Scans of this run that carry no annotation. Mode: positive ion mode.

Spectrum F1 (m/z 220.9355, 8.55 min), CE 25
90.9776   999

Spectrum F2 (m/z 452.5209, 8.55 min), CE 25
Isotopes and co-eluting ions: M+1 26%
89.0604   69
133.0863   43
169.0385   20
239.1495   80
296.1296   22
404.8788   20
452.5209   999

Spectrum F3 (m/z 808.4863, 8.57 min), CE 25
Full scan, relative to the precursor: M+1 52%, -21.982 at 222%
86.0972   59
167.9804   71
184.0742   999
185.0779   166
186.0791   46
207.9987   83
463.2231   67
528.2502   75
623.5066   137
808.4866   925

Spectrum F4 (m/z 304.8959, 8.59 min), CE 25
90.9776   999
106.9514   54
110.9308   44
236.9087   84

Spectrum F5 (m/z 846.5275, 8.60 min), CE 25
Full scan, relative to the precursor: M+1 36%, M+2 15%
86.0974   151
146.9825   291
500.3178   47
573.4905   127
595.4724   868
719.4653   566
778.5393   999

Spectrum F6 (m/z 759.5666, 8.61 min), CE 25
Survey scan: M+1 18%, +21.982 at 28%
86.0973   58
184.0741   999
185.0777   320
186.0787   256
187.0818   50

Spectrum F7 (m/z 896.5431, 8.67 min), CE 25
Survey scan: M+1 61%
86.0974   138
146.9824   212
623.5068   107
645.4880   999
769.4808   580
828.5546   799

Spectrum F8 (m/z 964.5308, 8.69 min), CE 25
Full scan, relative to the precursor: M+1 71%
86.0974   145
146.9825   215
314.0374   70
623.5063   105
645.4888   999
769.4821   605
828.5555   832

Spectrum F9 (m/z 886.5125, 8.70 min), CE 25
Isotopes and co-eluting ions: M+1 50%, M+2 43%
86.0974   159
146.9823   209
184.0739   47
623.5065   95
645.4882   999
646.4888   77
769.4811   624
828.5547   891
829.5543   54

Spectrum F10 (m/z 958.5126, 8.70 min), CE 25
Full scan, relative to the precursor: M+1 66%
86.0974   228
146.9822   189
367.1948   48
478.3305   320
550.3318   330
562.2802   68
623.5049   242
634.2859   170
645.4883   849
646.4908   109
652.5398   49
769.4798   496
785.4421   85
828.5546   578
829.5501   75
844.5190   360
890.5248   999
958.5128   350

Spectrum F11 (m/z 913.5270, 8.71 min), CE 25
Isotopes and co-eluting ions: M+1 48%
86.0974   194
146.9824   222
162.9560   68
623.5049   138
645.4885   969
646.4953   95
653.5469   84
769.4805   632
770.4868   63
786.4568   158
828.5552   999
829.5495   91
845.5288   153

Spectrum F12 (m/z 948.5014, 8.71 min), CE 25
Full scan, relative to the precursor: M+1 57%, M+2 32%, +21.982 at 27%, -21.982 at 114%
86.0975   155
146.9824   192
281.0121   46
290.0404   47
325.0023   146
326.0031   66
326.0619   63
478.3303   52
550.3331   77
623.5054   145
645.4880   999
769.4817   619
828.5544   807
890.5191   63

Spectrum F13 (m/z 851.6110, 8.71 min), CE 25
81.0702   49
86.0974   191
146.9825   83
184.0742   999
185.0768   133
229.0725   55
478.3314   214
550.3307   388
551.5057   59
552.5035   51
577.5193   183
578.5256   95
618.3012   64
623.5034   104
645.4887   356
769.4819   182
807.5668   89
828.5480   336

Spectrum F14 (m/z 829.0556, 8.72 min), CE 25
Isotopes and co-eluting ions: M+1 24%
86.0974   153
146.9824   284
623.5063   112
645.4875   999
769.4810   428

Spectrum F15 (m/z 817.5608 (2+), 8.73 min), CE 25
86.0974   174
146.9824   142
184.0741   999
301.5512   63
478.3319   228
550.3312   564
621.4874   48
622.4927   46
623.5093   86
645.4886   370
646.4896   63
769.4797   299
805.5564   57
806.5759   157
817.5524   50
828.5522   378
829.5468   52
1084.7756   66

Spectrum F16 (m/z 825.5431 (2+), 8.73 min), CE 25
86.0974   217
367.1953   107
478.3311   973
514.2996   91
550.3323   999
551.5062   272
569.3054   85
623.5067   306
661.4271   102
697.4268   303
712.2722   88
785.4429   126
825.5464   755
844.5214   321
916.5206   107
968.5134   142
1100.7571   250
1172.7650   239

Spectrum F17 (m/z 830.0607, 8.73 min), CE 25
86.0974   157
146.9824   326
624.5098   115
645.4885   153
646.4910   999
769.4817   46
770.4843   454

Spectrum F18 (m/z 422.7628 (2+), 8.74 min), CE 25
86.0972   87
367.1960   999
419.2551   54
478.3315   782

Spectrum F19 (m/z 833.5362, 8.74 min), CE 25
86.0974   60
184.0741   999
185.0775   107

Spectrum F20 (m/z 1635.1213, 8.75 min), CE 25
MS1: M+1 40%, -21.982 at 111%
86.0974   214
146.9824   219
198.0898   63
623.5064   102
645.4877   999
646.4912   234
769.4808   631
770.4845   161
828.5541   940
829.5575   261

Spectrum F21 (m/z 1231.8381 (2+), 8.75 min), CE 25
86.0974   134
146.9825   137
623.5057   77
645.4880   820
646.4913   152
769.4811   643
770.4838   116
828.5546   999
829.5576   223

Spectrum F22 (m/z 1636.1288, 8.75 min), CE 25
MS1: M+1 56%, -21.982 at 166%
86.0973   307
146.9824   330
198.0898   89
623.5067   101
624.5098   82
645.4878   999
646.4910   822
647.4957   108
769.4810   595
770.4844   521
771.4872   80
828.5543   891
829.5575   883
830.5606   135

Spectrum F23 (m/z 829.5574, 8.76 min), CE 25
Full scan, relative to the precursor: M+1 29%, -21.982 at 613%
86.0974   142
146.9824   279
624.5103   106
645.4886   233
646.4913   999
769.4818   88
770.4845   557
829.5580   455

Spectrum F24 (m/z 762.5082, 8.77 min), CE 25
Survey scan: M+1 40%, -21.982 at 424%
110.9245   48
120.9667   449
164.0088   929
184.0746   43
276.9915   42
439.2194   86
457.2318   42
599.5056   398
621.4889   999
719.4656   418
762.5045   593

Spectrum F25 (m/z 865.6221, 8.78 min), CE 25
86.0973   51
184.0741   999
806.5748   156

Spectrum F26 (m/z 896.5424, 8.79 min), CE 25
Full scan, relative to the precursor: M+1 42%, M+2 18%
86.0974   133
146.9824   201
623.5063   133
645.4880   999
769.4810   653
828.5545   960

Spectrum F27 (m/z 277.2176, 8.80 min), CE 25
81.0709   100
93.0709   81
95.0865   73
107.0864   75
109.1025   55
119.0864   106
121.1022   90
133.1024   138
135.1178   99
147.1181   110
161.1335   61
165.0915   93
179.1076   60
231.2121   199
241.1954   77
249.2226   107
259.2076   139
277.2169   999

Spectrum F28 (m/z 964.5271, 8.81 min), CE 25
86.0974   205
146.9824   330
229.7670   78
314.0374   63
542.4858   41
550.3297   79
623.5052   110
645.4881   999
671.4990   116
769.4808   656
795.5047   41
828.5546   973
854.5721   84

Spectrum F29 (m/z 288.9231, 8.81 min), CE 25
90.9776   999
220.9353   592

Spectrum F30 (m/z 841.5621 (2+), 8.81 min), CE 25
86.0973   284
98.2550   91
99.2815   63
108.0038   67
146.9823   330
184.0750   144
203.2220   63
550.3242   80
645.4893   999
666.4916   70
671.5042   797
700.5419   75
752.5684   71
769.4777   585
795.5005   709
828.5542   606
854.5723   610
1257.2021   75

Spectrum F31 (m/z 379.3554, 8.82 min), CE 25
105.8646   9
133.0884   10
164.9213   17
311.1279   24
323.2917   18
379.3556   999

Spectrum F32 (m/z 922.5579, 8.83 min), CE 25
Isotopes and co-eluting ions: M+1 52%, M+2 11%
86.0962   134
146.9824   196
649.5220   104
671.5038   999
795.4966   599
854.5706   837

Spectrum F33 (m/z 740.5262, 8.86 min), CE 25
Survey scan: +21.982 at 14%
81.0707   49
95.0864   58
121.1019   46
599.5061   999

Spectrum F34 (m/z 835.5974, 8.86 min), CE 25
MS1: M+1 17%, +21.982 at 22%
86.0974   67
184.0742   999
185.0777   305
186.0785   190
835.6057   67

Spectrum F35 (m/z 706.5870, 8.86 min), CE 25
184.0741   999
185.0775   52
186.0785   44

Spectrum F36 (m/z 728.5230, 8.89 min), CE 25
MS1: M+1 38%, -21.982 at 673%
86.0974   237
146.9825   999
523.4750   419
543.4951   83
544.5002   161
545.4478   639
668.4899   88
669.4510   618
728.5208   851

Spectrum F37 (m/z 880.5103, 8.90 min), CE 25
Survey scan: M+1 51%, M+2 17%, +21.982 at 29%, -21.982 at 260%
465.2373   83
509.2061   136
793.4786   999
880.5113   223

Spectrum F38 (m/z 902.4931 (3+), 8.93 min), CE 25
100.2738   32
465.2398   37
509.2055   26
602.5255   31
603.5367   24
618.2200   50
815.4601   404
902.4923   999

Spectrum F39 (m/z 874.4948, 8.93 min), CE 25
223.9729   115
367.1955   999
477.2304   67
503.1891   73
787.4603   350

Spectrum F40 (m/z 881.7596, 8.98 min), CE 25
86.0973   47
146.9824   75
286.9910   225
465.2363   59
509.2047   55
510.2082   71
698.5228   186
793.4817   73
794.4821   999
822.5161   83
881.7538   371

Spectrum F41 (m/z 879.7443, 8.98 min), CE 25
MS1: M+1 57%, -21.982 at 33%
135.0829   51
144.8907   72
184.0739   48
495.7548   52
545.8444   59
578.5269   80
580.5427   52
597.4886   59
599.5011   54
606.5515   62
623.4963   118
754.5383   61
811.4919   87
879.7439   999

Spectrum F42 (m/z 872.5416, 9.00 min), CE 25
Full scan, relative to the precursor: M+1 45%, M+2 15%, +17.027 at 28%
86.0973   146
146.9824   237
313.2753   49
599.5042   79
621.4883   986
745.4807   591
804.5542   999

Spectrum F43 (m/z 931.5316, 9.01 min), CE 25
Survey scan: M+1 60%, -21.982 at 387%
286.9913   999
305.0021   48
627.5388   47
931.5320   830

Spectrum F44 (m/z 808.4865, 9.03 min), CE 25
86.0973   49
184.0741   999

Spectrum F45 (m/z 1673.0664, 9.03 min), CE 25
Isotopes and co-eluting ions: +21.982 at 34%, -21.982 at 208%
120.9669   133
164.0090   340
184.0741   411
185.0775   78
283.0200   483
623.5067   189
627.5369   53
645.4881   993
646.4927   157
649.5202   154
663.4987   42
743.4656   454
744.4664   68
786.5070   999
787.5112   180
909.5497   238
910.5522   50

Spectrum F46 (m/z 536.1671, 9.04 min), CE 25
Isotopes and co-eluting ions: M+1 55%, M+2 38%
149.0455   112
167.0562   209
223.0644   53
239.0957   78
281.0518   100
299.0628   999
344.9778   128
359.0297   127
415.0387   265
503.1088   93

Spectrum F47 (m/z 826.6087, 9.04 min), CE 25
184.0742   999
782.5718   141

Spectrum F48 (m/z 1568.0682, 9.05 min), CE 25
86.0974   48
184.0741   999
185.0773   169
186.0783   61
783.5759   91
784.5787   89

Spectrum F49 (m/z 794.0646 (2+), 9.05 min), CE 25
86.0974   94
146.9823   53
184.0741   999
301.5486   43
478.3308   78
526.3320   159
621.4885   219
622.4908   55
624.5081   77
652.5328   62
745.4783   118
746.4792   48
782.5707   115
783.5712   48
804.5543   197
805.5554   60

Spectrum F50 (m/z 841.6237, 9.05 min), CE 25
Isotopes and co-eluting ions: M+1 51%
184.0741   999
782.5724   130
783.5796   65

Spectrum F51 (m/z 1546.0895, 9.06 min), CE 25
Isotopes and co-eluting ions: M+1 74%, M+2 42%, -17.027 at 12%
184.0741   999
782.5724   285

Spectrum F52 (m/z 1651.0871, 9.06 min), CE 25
623.5059   999
624.5094   213

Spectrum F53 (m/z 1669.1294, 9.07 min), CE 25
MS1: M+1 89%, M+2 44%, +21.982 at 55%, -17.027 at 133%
184.0741   999
782.5723   229

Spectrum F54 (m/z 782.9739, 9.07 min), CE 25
86.0973   42
184.0740   999

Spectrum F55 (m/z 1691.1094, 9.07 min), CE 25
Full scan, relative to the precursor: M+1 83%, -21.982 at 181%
86.0974   130
146.9824   205
184.0742   268
313.2749   47
599.5052   80
621.4882   829
745.4810   592
804.5546   999

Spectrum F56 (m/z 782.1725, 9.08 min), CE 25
86.0973   40
184.0742   999

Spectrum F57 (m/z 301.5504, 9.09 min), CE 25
79.8317   918
87.3609   882
87.6493   942
157.3026   879
294.2949   999

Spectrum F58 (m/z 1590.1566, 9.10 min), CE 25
86.0974   59
184.0741   999
621.4886   49
782.5722   98
808.5920   93

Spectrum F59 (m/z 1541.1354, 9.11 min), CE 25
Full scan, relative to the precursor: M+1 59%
86.0974   43
184.0742   999
758.5728   101
782.5719   104

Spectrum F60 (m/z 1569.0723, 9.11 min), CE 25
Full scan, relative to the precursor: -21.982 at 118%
86.0974   205
146.9826   208
184.0743   999
185.0777   143
186.0789   45
313.2763   44
599.5074   63
621.4887   788
622.4920   169
745.4818   500
746.4835   126
804.5554   927
805.5593   227

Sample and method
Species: Mus musculus
Acquired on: Thermo Q Exactive Plus Orbitrap
Sample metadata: time: 16 weeks; genotype: wild type; treatment: normal diet; material: liver; method: positive mode, reversed phase C18; chromatography: Reversed phase; ACQUITY UPLC CSH C18 (100 x 2.1mm,1.7um)
Data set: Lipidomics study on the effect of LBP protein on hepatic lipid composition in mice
